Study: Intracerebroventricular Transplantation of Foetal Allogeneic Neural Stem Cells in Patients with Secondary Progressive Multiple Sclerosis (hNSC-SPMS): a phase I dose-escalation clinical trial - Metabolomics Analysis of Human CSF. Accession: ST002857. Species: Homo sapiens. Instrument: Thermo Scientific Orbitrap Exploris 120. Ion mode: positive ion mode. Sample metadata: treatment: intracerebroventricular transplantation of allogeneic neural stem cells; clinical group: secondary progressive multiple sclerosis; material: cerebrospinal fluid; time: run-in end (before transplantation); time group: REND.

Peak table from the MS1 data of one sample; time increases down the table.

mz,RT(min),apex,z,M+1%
116.5243,0.56,5.3e4,-,-
269.2475,0.56,5.3e4,-,-
318.8866,0.56,5.1e4,-,-
121.0649,0.57,4.4e5,-,-
235.9599,0.57,6.6e4,-,-
186.9926,0.57,6.9e4,-,-
112.5279,0.57,7.1e5,-,-
119.0295,0.57,1.4e5,-,-
328.9155,0.57,1.3e5,-,-
508.1887,0.57,6.8e4,-,-
285.8935,0.58,8.9e4,-,-
264.8729,0.58,6.8e4,-,-
71.5283,0.58,4.1e5,-,-
84.0358,0.58,2.7e5,-,-
98.0158,0.58,1.1e5,-,-
146.4969,0.59,1.6e5,-,-
296.9655,0.59,5.0e5,-,-
110.5417,0.59,3.4e5,-,-
233.6180,0.59,3.0e5,-,-
271.9165,0.59,2.4e5,-,-
216.9506,0.59,1.9e5,-,-
82.0224,0.59,1.9e5,-,-
155.5022,0.59,1.6e5,-,-
92.5225,0.59,1.6e5,-,-
90.0455,0.59,1.4e5,-,-
275.9468,0.59,1.4e5,-,-
341.9245,0.59,1.3e5,-,-
214.9124,0.59,1.2e5,-,-
113.0398,0.59,1.1e5,-,-
120.9916,0.59,8.8e4,-,-
300.8979,0.59,7.4e4,-,-
87.5343,0.59,7.3e4,-,-
78.5005,0.59,7.2e4,-,-
168.0505,0.60,6.2e5,1,17
239.9666,0.60,6.0e5,-,-
167.0128,0.60,6.0e5,-,-
143.9968,0.60,4.7e5,-,-
99.5313,0.60,4.0e5,-,-
218.1570,0.60,3.8e5,-,-
91.0277,0.60,3.7e5,-,-
97.0539,0.60,3.7e5,-,-
257.9772,0.60,3.3e5,-,-
243.0536,0.60,2.8e5,-,-
232.9230,0.60,2.6e5,-,-
75.0323,0.60,2.6e5,-,-
165.0509,0.60,2.3e5,-,-
134.9890,0.60,2.1e5,-,-
84.9598,0.60,2.1e5,-,-
119.0141,0.60,2.1e5,-,-
92.5405,0.60,1.9e5,-,-
318.9085,0.60,1.8e5,-,-
282.0309,0.60,1.7e5,-,-
136.0081,0.60,1.6e5,-,-
143.9952,0.60,1.6e5,-,-
231.0349,0.60,1.4e5,-,-
244.0522,0.60,1.4e5,-,-
140.0277,0.60,1.3e5,-,-
164.0669,0.60,1.2e5,-,-
299.9646,0.60,1.1e5,-,-
232.1725,0.60,1.1e5,-,-
111.5582,0.60,1.1e5,-,-
382.9283,0.60,1.0e5,-,-
115.0504,0.60,8.4e4,-,-
399.2593,0.60,7.8e4,-,-
103.5517,0.60,7.0e5,-,-
139.5273,0.60,6.1e5,-,-
95.5457,0.60,4.9e5,-,-
103.5426,0.60,4.1e5,-,-
272.9417,0.60,3.9e5,-,-
118.0351,0.60,3.7e5,-,-
261.0055,0.60,3.6e5,1,28
284.0215,0.60,2.4e5,-,-
242.6232,0.60,2.3e5,-,-
140.5261,0.60,2.2e5,-,-
88.0233,0.60,1.8e5,-,-
253.9436,0.60,1.7e5,-,-
76.0395,0.60,1.7e5,-,-
103.5607,0.60,1.7e5,-,-
104.5417,0.60,1.5e5,-,-
103.0505,0.60,1.4e5,-,-
250.9605,0.60,1.3e5,-,-
424.9563,0.60,1.3e5,-,-
174.0247,0.60,1.2e5,-,-
260.0102,0.60,1.2e5,-,-
161.0295,0.60,1.1e5,-,-
112.0558,0.60,9.9e4,-,-
283.0263,0.60,9.6e4,-,-
202.9706,0.60,9.6e4,-,-
286.0191,0.60,9.3e4,-,-
99.0335,0.60,9.1e4,-,-
184.9604,0.60,8.6e4,-,-
337.9694,0.60,8.5e4,-,-
177.0244,0.60,7.0e4,-,-
274.9396,0.60,6.8e4,-,-
218.9836,0.61,7.2e5,1,24
71.5307,0.61,5.8e5,-,-
170.0410,0.61,5.5e5,-,-
85.0449,0.61,5.0e5,-,-
244.9468,0.61,4.8e5,1,16
280.0629,0.61,4.1e5,2,44
82.0395,0.61,3.6e5,-,-
147.0251,0.61,3.6e5,-,-
448.2907,0.61,3.0e5,1,22
98.0346,0.61,2.8e5,-,-
317.0724,0.61,2.8e5,2,50
156.0505,0.61,2.7e5,-,-
423.9549,0.61,2.5e5,-,-
156.0141,0.61,2.5e5,-,-
309.9745,0.61,2.5e5,-,-
195.0614,0.61,2.5e5,-,-
134.0450,0.61,2.4e5,-,-
107.0398,0.61,2.0e5,-,-
245.9948,0.61,2.0e5,-,-
400.9390,0.61,1.9e5,-,-
172.0454,0.61,1.8e5,-,-
182.9626,0.61,1.7e5,-,-
311.9718,0.61,1.6e5,-,-
288.9560,0.61,1.5e5,-,-
270.0309,0.61,1.4e5,-,-
471.2076,0.61,1.4e5,-,-
227.9445,0.61,1.4e5,-,-
122.5371,0.61,1.3e5,-,-
109.5607,0.61,1.3e5,-,-
78.0369,0.61,1.3e5,-,-
425.9527,0.61,1.2e5,-,-
206.6490,0.61,1.2e5,-,-
192.0618,0.61,1.1e5,-,-
401.9398,0.61,1.1e5,-,-
242.9948,0.61,9.9e4,-,-
221.6180,0.61,9.8e4,-,-
159.0139,0.61,9.1e4,-,-
105.0424,0.61,8.3e4,-,-
99.0443,0.61,7.8e4,-,-
234.6166,0.61,7.0e4,-,-
103.0533,0.61,7.4e5,-,-
97.5517,0.61,4.2e5,-,-
142.0349,0.61,2.6e5,-,-
286.0258,0.61,2.6e5,-,-
80.5320,0.61,2.6e5,-,-
103.5482,0.61,2.3e5,-,-
80.0343,0.61,2.2e5,-,-
84.0341,0.61,1.9e5,-,-
281.0616,0.61,1.8e5,-,-
284.0802,0.61,1.8e5,-,-
234.1192,0.61,1.2e5,-,-
172.0386,0.61,1.2e5,-,-
170.0298,0.61,9.8e4,-,-
104.0346,0.61,9.8e4,-,-
92.5414,0.61,9.4e4,-,-
288.0234,0.61,8.4e4,-,-
216.0002,0.61,7.7e4,-,-
114.5585,0.61,7.4e4,-,-
384.9255,0.61,6.9e4,-,-
184.0454,0.61,6.7e4,-,-
97.0532,0.62,4.1e5,-,-
93.0389,0.62,2.7e5,-,-
128.5197,0.62,1.7e5,-,-
402.9365,0.62,1.2e5,-,-
86.9928,0.62,1.2e5,-,-
140.0557,0.62,1.2e5,-,-
116.0707,0.62,1.1e5,-,-
287.9593,0.62,1.1e5,-,-
344.2149,0.62,7.0e4,-,-
130.0864,0.62,3.1e5,-,-
286.9584,0.62,2.6e5,-,-
133.0972,0.62,2.0e5,-,-
310.9755,0.62,8.4e4,-,-
114.0551,0.62,7.0e4,-,-
74.0964,0.62,8.4e5,-,-
156.0768,0.62,5.2e5,-,-
404.9229,0.62,4.1e5,-,-
382.9411,0.62,1.3e5,-,-
160.1808,0.62,1.2e5,-,-
291.9765,0.63,5.3e5,-,-
250.9500,0.63,3.8e5,-,-
472.9105,0.63,3.0e5,-,-
540.8982,0.63,2.4e5,-,-
608.8858,0.63,1.9e5,-,-
494.9048,0.63,1.9e5,-,-
358.9299,0.63,1.8e5,-,-
236.9068,0.63,1.5e5,-,-
293.9741,0.63,1.2e5,-,-
290.9424,0.63,1.0e5,-,-
454.9123,0.63,8.4e5,1,35
522.8999,0.63,7.8e5,1,37
590.8874,0.63,7.6e5,1,34
714.8629,0.63,5.4e5,2,51
205.9577,0.63,4.4e5,-,-
304.8944,0.63,3.7e5,-,-
177.9960,0.63,2.6e5,-,-
728.8608,0.63,2.6e5,-,-
372.8818,0.63,2.2e5,-,-
426.9172,0.63,2.0e5,-,-
863.8386,0.63,1.9e5,1,74
796.8487,0.63,1.7e5,-,-
660.8723,0.63,1.6e5,-,-
931.8256,0.63,1.4e5,1,75
782.8501,0.64,5.6e5,2,62
918.8253,0.64,4.2e5,2,56
850.8375,0.64,3.6e5,2,69
749.3577,0.64,3.2e5,-,-
646.8753,0.64,2.9e5,1,28
440.8694,0.64,2.2e5,-,-
681.3706,0.64,2.1e5,-,-
885.3332,0.64,2.1e5,-,-
402.9027,0.64,1.7e5,-,-
337.0750,0.64,1.5e5,-,-
562.8925,0.64,1.5e5,-,-
688.8575,0.64,1.3e5,-,-
576.8442,0.64,1.3e5,-,-
508.8567,0.64,1.3e5,-,-
953.3202,0.64,1.2e5,-,-
644.8318,0.64,1.2e5,-,-
156.0421,0.64,1.2e5,-,-
874.8351,0.64,1.1e5,-,-
334.9151,0.64,1.1e5,-,-
636.1482,0.64,1.1e5,-,-
633.1505,0.64,8.0e5,-,-
288.9223,0.64,6.6e5,-,-
220.9345,0.64,5.1e5,-,-
817.3453,0.64,3.5e5,-,-
764.8326,0.64,3.5e5,-,-
146.1652,0.64,3.4e5,-,-
381.2975,0.64,3.4e5,-,-
589.8853,0.64,2.2e5,-,-
900.8076,0.64,1.8e5,-,-
298.1875,0.64,1.8e5,-,-
790.8381,0.64,1.7e5,-,-
824.8326,0.64,1.5e5,1,54
177.0610,0.64,1.3e5,-,-
193.1311,0.64,1.3e5,-,-
203.2230,0.64,1.2e5,-,-
185.1147,0.64,1.1e5,-,-
742.8390,0.64,1.1e5,-,-
325.2350,0.64,1.0e5,-,-
780.8070,0.64,1.0e5,-,-
195.0991,0.64,9.4e4,-,-
277.2138,0.64,9.2e4,-,-
263.0562,0.64,9.1e4,-,-
294.2121,0.64,8.8e4,-,-
873.3337,0.65,8.3e5,1,21
676.8569,0.65,8.1e5,-,-
929.8224,0.65,7.7e5,2,65
760.3551,0.65,7.6e5,2,59
794.3489,0.65,7.6e5,2,107
963.8160,0.65,7.4e5,-,-
692.3678,0.65,7.1e5,2,54
726.3616,0.65,7.0e5,2,133
828.3428,0.65,6.0e5,2,69
191.0767,0.65,6.0e5,-,-
658.3741,0.65,5.9e5,-,-
767.8410,0.65,5.6e5,-,-
699.8543,0.65,5.1e5,-,-
718.8379,0.65,5.1e5,-,-
733.8480,0.65,5.1e5,-,-
601.3842,0.65,5.0e5,-,-
185.0420,0.65,4.6e5,-,-
896.3303,0.65,4.6e5,-,-
835.8289,0.65,4.5e5,-,-
365.1935,0.65,4.5e5,-,-
786.8254,0.65,4.4e5,-,-
801.8349,0.65,4.1e5,-,-
161.1284,0.65,4.0e5,-,-
948.8065,0.65,4.0e5,-,-
327.0516,0.65,3.7e5,-,-
424.8970,0.65,3.7e5,-,-
696.8458,0.65,3.7e5,-,-
492.8841,0.65,3.5e5,-,-
628.8584,0.65,3.3e5,-,-
707.1694,0.65,3.3e5,1,61
169.0947,0.65,3.3e5,-,-
411.0937,0.65,3.3e5,-,-
356.9103,0.65,3.2e5,-,-
560.8714,0.65,3.2e5,-,-
259.0641,0.65,2.4e5,-,-
631.8671,0.65,2.3e5,-,-
624.8789,0.65,2.1e5,-,-
463.0267,0.65,2.0e5,-,-
858.8257,0.65,2.0e5,-,-
291.1931,0.65,1.8e5,-,-
178.0586,0.65,1.7e5,-,-
908.3290,0.65,1.3e5,-,-
599.0020,0.65,1.3e5,-,-
942.3228,0.65,1.0e5,-,-
293.1512,0.65,7.2e4,-,-
812.8321,0.65,8.2e5,-,-
270.9777,0.65,7.9e5,-,-
650.8503,0.65,7.9e5,-,-
310.9129,0.65,7.0e5,-,-
174.9380,0.65,4.1e5,-,-
854.8126,0.65,3.8e5,-,-
321.2400,0.65,2.9e5,-,-
244.9236,0.65,2.7e5,-,-
106.9507,0.65,2.5e5,-,-
474.9400,0.65,2.4e5,-,-
406.9525,0.65,2.3e5,-,-
166.0475,0.65,2.2e5,-,-
383.2041,0.65,1.4e5,-,-
809.8215,0.65,1.4e5,-,-
293.2087,0.66,5.4e5,-,-
634.1510,0.66,4.5e5,1,63
160.9683,0.66,2.2e5,-,-
200.0406,0.66,1.9e5,-,-
319.2244,0.66,1.5e5,-,-
467.1021,0.66,1.4e5,-,-
122.0578,0.66,1.2e5,-,-
183.1104,0.66,2.0e5,-,-
202.2278,0.66,1.3e5,-,-
574.7036,0.66,8.3e5,-,-
234.8938,0.66,7.4e5,-,-
714.6715,0.66,6.4e5,-,-
150.9323,0.66,6.0e5,-,-
350.8110,0.66,4.6e5,-,-
348.8138,0.66,3.6e5,-,-
441.1886,0.66,3.5e5,-,-
234.0738,0.66,2.9e5,-,-
575.1056,0.66,1.7e5,-,-
454.7484,0.67,6.6e5,-,-
408.7696,0.67,5.5e5,-,-
280.8264,0.67,4.4e5,-,-
406.7725,0.67,4.0e5,-,-
224.8648,0.67,7.9e5,-,-
732.5162,0.67,7.1e5,-,-
340.7821,0.67,6.5e5,-,-
554.6458,0.67,6.4e5,-,-
672.5603,0.67,6.3e5,-,-
458.6966,0.67,6.1e5,-,-
400.7378,0.67,6.0e5,-,-
456.6995,0.67,5.9e5,-,-
562.6340,0.67,5.2e5,-,-
396.7436,0.67,5.1e5,-,-
328.8022,0.67,4.9e5,-,-
800.5035,0.67,4.7e5,-,-
142.9005,0.67,4.1e5,-,-
504.6754,0.67,4.0e5,-,-
259.0277,0.67,1.7e5,-,-
112.8958,0.67,1.6e5,-,-
636.1482,0.67,1.1e5,-,-
364.9161,0.68,8.2e5,-,-
436.6877,0.68,7.7e5,-,-
448.6677,0.68,7.4e5,-,-
446.6706,0.68,7.3e5,-,-
666.5257,0.68,6.9e5,-,-
424.8718,0.68,6.9e5,-,-
506.6263,0.68,6.8e5,-,-
270.7975,0.68,6.7e5,-,-
610.5639,0.68,6.5e5,-,-
664.5285,0.68,6.4e5,-,-
494.6464,0.68,6.4e5,-,-
552.6052,0.68,6.3e5,-,-
482.8304,0.68,6.3e5,-,-
504.8717,0.68,5.7e5,-,-
330.7533,0.68,5.6e5,-,-
422.8748,0.68,5.3e5,-,-
504.6294,0.68,5.1e5,-,-
332.7505,0.68,5.1e5,-,-
274.7917,0.68,5.1e5,-,-
230.0998,0.68,4.8e5,-,-
724.4839,0.68,4.8e5,-,-
722.4869,0.68,4.6e5,-,-
544.6169,0.68,4.6e5,-,-
378.7291,0.68,4.5e5,-,-
450.6648,0.68,4.4e5,-,-
386.7148,0.68,4.3e5,-,-
250.9959,0.68,4.2e5,-,-
508.6234,0.68,4.0e5,-,-
662.5315,0.68,4.0e5,-,-
668.5225,0.68,3.8e5,-,-
316.9863,0.68,3.7e5,-,-
328.7562,0.68,3.7e5,-,-
564.5851,0.68,3.7e5,-,-
444.6734,0.68,3.6e5,-,-
562.5879,0.68,3.6e5,-,-
598.7480,0.68,3.6e5,-,-
212.8389,0.68,3.5e5,-,-
214.8360,0.68,3.4e5,-,-
800.4137,0.68,3.2e5,-,-
566.5823,0.68,3.1e5,-,-
602.5755,0.68,3.1e5,-,-
622.5437,0.68,3.0e5,-,-
624.5407,0.68,3.0e5,-,-
426.8689,0.68,2.8e5,-,-
368.9101,0.68,2.8e5,-,-
716.6649,0.68,2.4e5,-,-
554.6021,0.68,2.3e5,-,-
620.5470,0.68,2.2e5,-,-
612.5609,0.68,2.0e5,-,-
374.9449,0.68,1.8e5,-,-
660.7007,0.68,1.5e5,-,-
150.0138,0.68,1.2e5,-,-
177.0245,0.68,1.0e5,-,-
846.5885,0.68,8.0e5,-,-
140.0683,0.68,7.8e5,-,-
778.4486,0.68,7.5e5,-,-
152.0318,0.68,7.1e5,-,-
786.6331,0.68,7.0e5,-,-
308.9545,0.68,6.7e5,-,-
786.4366,0.68,6.7e5,-,-
728.6746,0.68,6.7e5,-,-
614.7541,0.68,6.5e5,-,-
